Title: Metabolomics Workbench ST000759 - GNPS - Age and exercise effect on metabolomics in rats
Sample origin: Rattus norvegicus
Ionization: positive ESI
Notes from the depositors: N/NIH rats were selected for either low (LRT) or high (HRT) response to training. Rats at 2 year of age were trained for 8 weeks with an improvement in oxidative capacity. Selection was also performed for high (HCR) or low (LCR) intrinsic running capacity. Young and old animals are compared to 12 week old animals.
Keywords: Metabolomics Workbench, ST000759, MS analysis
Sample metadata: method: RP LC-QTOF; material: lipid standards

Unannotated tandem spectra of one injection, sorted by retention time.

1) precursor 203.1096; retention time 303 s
     Ion m/z           RA
     82.9984          100
    101.0083           49
    111.0021            5
    120.9442            7
    143.0539           96
    185.0436            9
    186.0713            6

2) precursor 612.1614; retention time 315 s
     Ion m/z           RA
    207.0318           12
    223.0631           20
    266.9992            6
    281.0506          100
    297.0822           51
    299.0613            6
    355.0695           66
    371.1003            4
    373.0796            6
    595.1358           21
    612.1628           61

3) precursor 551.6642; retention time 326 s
     Ion m/z           RA
     59.0625           20
     88.1136            3
     88.1196            2
    161.1008            4
    319.1198            8
    369.2298            9
    391.2912            3
    491.2603            4
    551.6644          100

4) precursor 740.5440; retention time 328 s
     Ion m/z           RA
     88.1128           80
    350.3437          100
    391.2842            7
    414.2677            7
    557.5064           53
    681.4926           35
    681.5161           14

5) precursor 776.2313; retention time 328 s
     Ion m/z           RA
    207.0314            2
    221.0844            1
    223.0632            7
    266.9990            8
    281.0509           21
    297.0814            7
    341.0177           19
    355.0697           47
    371.1004           45
    389.1110            3
    415.0357            3
    429.0875           25
    445.1190           26
    503.1060           18
    519.1367            6
    741.1927           18
    776.2293          100

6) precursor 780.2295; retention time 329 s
     Ion m/z           RA
    223.0618            2
    268.9965            3
    281.0508            4
    282.0506            3
    283.0503            7
    284.0484            2
    299.0804            2
    341.0179            2
    342.0181            3
    343.0146            5
    344.0132            2
    345.0132            2
    355.0682            6
    356.0704            6
    357.0667           14
    358.0671            6
    359.0648            5
    371.0993            6
    372.1019            6
    373.0980           14
    374.0995            6
    375.0971            5
    430.0862            3
    431.0859            8
    432.0836            3
    433.0843            4
    445.1214            2
    446.1208            2
    447.1170            7
    448.1160            4
    449.1138            5
    505.1028            5
    506.1022            3
    507.1049            6
    745.1896           13
    780.2253          100

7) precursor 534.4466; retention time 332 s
     Ion m/z           RA
     88.1134           84
    100.1093            4
    102.1245            4
    143.1161            5
    144.1087            4
    144.1189            3
    250.0314            3
    363.1876            3
    369.0148            4
    397.0441           13
    409.0787           10
    427.1033            5
    439.1230            8
    499.2180            5
    517.2368            4
    517.3589            7
    534.4504          100

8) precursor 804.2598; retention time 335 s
     Ion m/z           RA
    301.1459            3
    413.2653          100
    414.2696           95
    804.2624           85

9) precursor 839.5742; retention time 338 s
     Ion m/z           RA
    579.5350          100
    822.5513           11
    839.5753           16

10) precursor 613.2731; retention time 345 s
     Ion m/z           RA
    223.0713            2
    239.2309           10
    249.1260            2
    268.0055            4
    281.0443            1
    281.0547            9
    282.0425            9
    284.0478            2
    297.0699            2
    298.0809            3
    343.0106            1
    355.0661            8
    356.0775           10
    358.0702            4
    404.9000            2
    413.2613            7
    415.0177            3
    446.9594            2
    448.9131            4
    449.1149            3
    458.0047            4
    488.0347            2
    488.0621            3
    490.0495            3
    493.2307            2
    505.0855            3
    506.0931            4
    552.9381            4
    552.9763            6
    553.0029            3
    553.1921            3
    553.2867            2
    569.0306            4
    596.1401           11
    596.2289            4
    613.2639          100

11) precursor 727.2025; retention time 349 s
     Ion m/z           RA
     59.0619           14
    336.1315            4
    337.1000            1
    337.1129            1
    727.2048          100

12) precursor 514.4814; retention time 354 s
     Ion m/z           RA
     88.1132           68
     89.0597            3
    102.1275            3
    133.0872            4
    135.0925            2
    179.1135            3
    327.2035            7
    328.2061            8
    329.2108            9
    413.2652           37
    431.2254            3
    447.3818            7
    454.1971            4
    496.3885            3
    497.3887            6
    514.4804          100

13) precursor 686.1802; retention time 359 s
     Ion m/z           RA
    207.0305            5
    223.0627           10
    266.9995           13
    281.0508           24
    297.0809            8
    341.0189            4
    355.0703           91
    371.1011           74
    373.0792            5
    429.0894           11
    669.1609            4
    686.1815          100

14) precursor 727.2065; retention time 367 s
     Ion m/z           RA
     59.0631           10
    119.0835            1
    119.0920            1
    282.0490            2
    682.4477            3
    682.4749           10
    727.2015          100

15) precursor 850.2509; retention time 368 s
     Ion m/z           RA
    207.0317            2
    221.0832            2
    223.0640            5
    266.9994            7
    281.0509           15
    297.0823            5
    341.0176           16
    355.0698           57
    371.1011           41
    415.0362            2
    429.0881           22
    445.1195           26
    503.1064            8
    519.1351            5
    577.1246            4
    815.2119           21
    850.2476          100

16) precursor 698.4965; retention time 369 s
     Ion m/z           RA
    119.0864           16
    681.4744          100
    698.5040           24

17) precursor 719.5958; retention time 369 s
     Ion m/z           RA
    184.0730           42
    185.0759           16
    186.0772            7
    701.5858            2
    719.5936          100

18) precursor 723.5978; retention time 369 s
     Ion m/z           RA
    510.5150            3
    516.5209            1
    540.5317           15
    664.5190           31
    721.2911            1
    723.5961          100

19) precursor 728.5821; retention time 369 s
     Ion m/z           RA
    184.0719           29
    516.5038            4
    556.4968           14
    680.4950           44
    717.5900          100
    728.5771           49

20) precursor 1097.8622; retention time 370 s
     Ion m/z           RA
    556.5099            6
    680.4954           19
    739.5688          100
   1097.8560           84

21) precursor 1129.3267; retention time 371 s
     Ion m/z           RA
    184.0723            9
    680.4960           11
    717.5909           48
    718.5834            2
    718.6126            2
    739.5749           22
    740.5610            4
    740.5895            3
    755.5511            3
   1099.3199            2
   1099.3467            2
   1129.3207          100

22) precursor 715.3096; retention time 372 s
     Ion m/z           RA
    429.0707          100

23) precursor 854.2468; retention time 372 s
     Ion m/z           RA
    223.0656            1
    269.0015            1
    281.0524            3
    282.0508            2
    283.0504            3
    299.0808            1
    341.0179            3
    342.0183            2
    343.0115            4
    344.0175            2
    345.0132            1
    355.0722            6
    356.0690            7
    357.0690           13
    358.0706            4
    359.0667            3
    371.1027            5
    372.1035            5
    373.0993           11
    374.0994            4
    375.0980            3
    429.0865            3
    430.0879            1
    431.0904            5
    432.0851            2
    433.0836            3
    445.1209            2
    446.1178            3
    447.1184            8
    448.1170            3
    449.1141            3
    505.1021            3
    507.1068            1
    523.1282            1
    819.2082           13
    854.2477          100

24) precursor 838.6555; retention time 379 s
     Ion m/z           RA
     88.1124            6
    448.2122            1
    575.4911            1
    579.5087            1
    579.5388            3
    580.5345            1
    580.5608            3
    581.5406            3
    597.4942            1
    619.5305            1
    739.4754            2
    739.5905            2
    740.5764            5
    761.4909            1
    765.5401            2
    778.5245            3
    780.5230            2
    780.5560            9
    838.6474          100

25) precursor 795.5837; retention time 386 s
     Ion m/z           RA
    579.5333          100
    700.2764            3
    778.5615           17
    795.5883           15

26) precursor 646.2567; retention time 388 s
     Ion m/z           RA
    222.1401            2
    461.2854            3
    525.9719            5
    646.2609          100

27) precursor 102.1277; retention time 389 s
     Ion m/z           RA
     58.0675            2
     60.0479           56
     60.0844           36
    102.1293          100

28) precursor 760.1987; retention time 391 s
     Ion m/z           RA
    184.0720            3
    185.0699            1
    207.0336            3
    223.0685            6
    266.9935            3
    281.0525           13
    297.0890            4
    341.0155            8
    341.0352            2
    355.0692           39
    371.0990           44
    415.0316            2
    429.0827            8
    429.1013            8
    445.1198           17
    505.1182            2
    563.0762            2
    579.5226            8
    653.1119            2
    716.5352            2
    760.2000          100

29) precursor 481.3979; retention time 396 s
     Ion m/z           RA
     59.0598            3
     59.0667            2
     88.1130           68
     89.1152           28
     90.1200            7
    132.1402            7
    198.9575            7
    223.0584            4
    224.0587            7
    256.9998           19
    282.0587            8
    300.9966            2
    316.9715            9
    317.0117            9
    361.0485            9
    372.1006            9
    394.2508            9
    407.1989           12
    413.2603           13
    421.0338           10
    421.1917            7
    446.0983            3
    481.3989          100

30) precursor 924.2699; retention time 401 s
     Ion m/z           RA
    207.0315            1
    221.0837            2
    223.0631            3
    266.9981            5
    281.0504            9
    297.0822            3
    341.0169           13
    355.0694           35
    371.1007           33
    415.0367            2
    429.0881           29
    445.1194           21
    503.1063            5
    519.1360            4
    577.1247            1
    651.1442            2
    889.2300           18
    924.2664          100

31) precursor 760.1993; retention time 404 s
     Ion m/z           RA
    207.0317            3
    223.0630            7
    266.9988            8
    281.0513           11
    297.0816            3
    341.0169           13
    355.0699           53
    371.1006           57
    429.0877           19
    445.1169           22
    447.1005            2
    760.1985          100

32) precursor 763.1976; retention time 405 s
     Ion m/z           RA
    207.0300            1
    223.0627            3
    224.0586            2
    225.0592            2
    226.0621            1
    266.9999            3
    267.9994            3
    268.9922            3
    269.9912            1
    281.0532            4
    282.0503            3
    283.0547            4
    284.0525            2
    341.0193            1
    342.0175            2
    343.0109            3
    344.0264            1
    355.0689           10
    356.0728           15
    357.0664           14
    358.0656            9
    371.1005           11
    372.1022           15
    373.0994           15
    374.0993           12
    430.0739            2
    430.0969            1
    431.0879            3
    432.0832            3
    445.1130            2
    446.1134            4
    447.0971            1
    447.1163            3
    448.1140            3
    579.5423            1
    763.1971          100

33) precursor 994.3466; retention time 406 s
     Ion m/z           RA
     88.1132           22
    671.0088            3
    994.3412          100

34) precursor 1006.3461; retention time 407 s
     Ion m/z           RA
     83.0846            1
     88.1102            1
    100.1125            8
    135.0628            1
   1006.3470          100

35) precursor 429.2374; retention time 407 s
     Ion m/z           RA
     88.1108            5
     89.1211            2
    308.8288            1
    368.9165            2
    429.2388          100

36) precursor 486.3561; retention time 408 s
     Ion m/z           RA
     88.1127           58
    399.2421            4
    399.2590            4
    486.3566          100

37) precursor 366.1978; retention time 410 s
     Ion m/z           RA
     88.1130           35
    201.0480           11
    279.0928          100
    366.2021           29

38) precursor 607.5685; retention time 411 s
     Ion m/z           RA
     59.0603            1
    217.1013            3
    327.0782            1
    383.1466            7
    439.1997            6
    439.2110           10
    495.2645           32
    499.4433            2
    510.4008            1
    551.3210           19
    589.4376            2
    590.4455            4
    607.5645          100

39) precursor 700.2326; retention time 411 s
     Ion m/z           RA
    120.9696            5
    223.0615           11
    253.2520            4
    267.0040            7
    281.0494           13
    297.0780            5
    341.0106            7
    341.0272           14
    355.0700           53
    371.0977           42
    429.0945           28
    445.1166           23
    503.1122            8
    519.1333            3
    537.5075            4
    579.5212            8
    580.5363           63
    601.5439            4
    602.5154           85
    700.2341          100

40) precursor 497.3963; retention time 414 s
     Ion m/z           RA
     59.0644            2
     88.1089            1
    184.0734            1
    281.1253            1
    415.2693           16
    437.0699            7
    437.2204            3
    437.2448            2
    437.3340            1
    453.2544            3
    479.4505            4
    480.2915            2
    480.4137            1
    497.3955          100
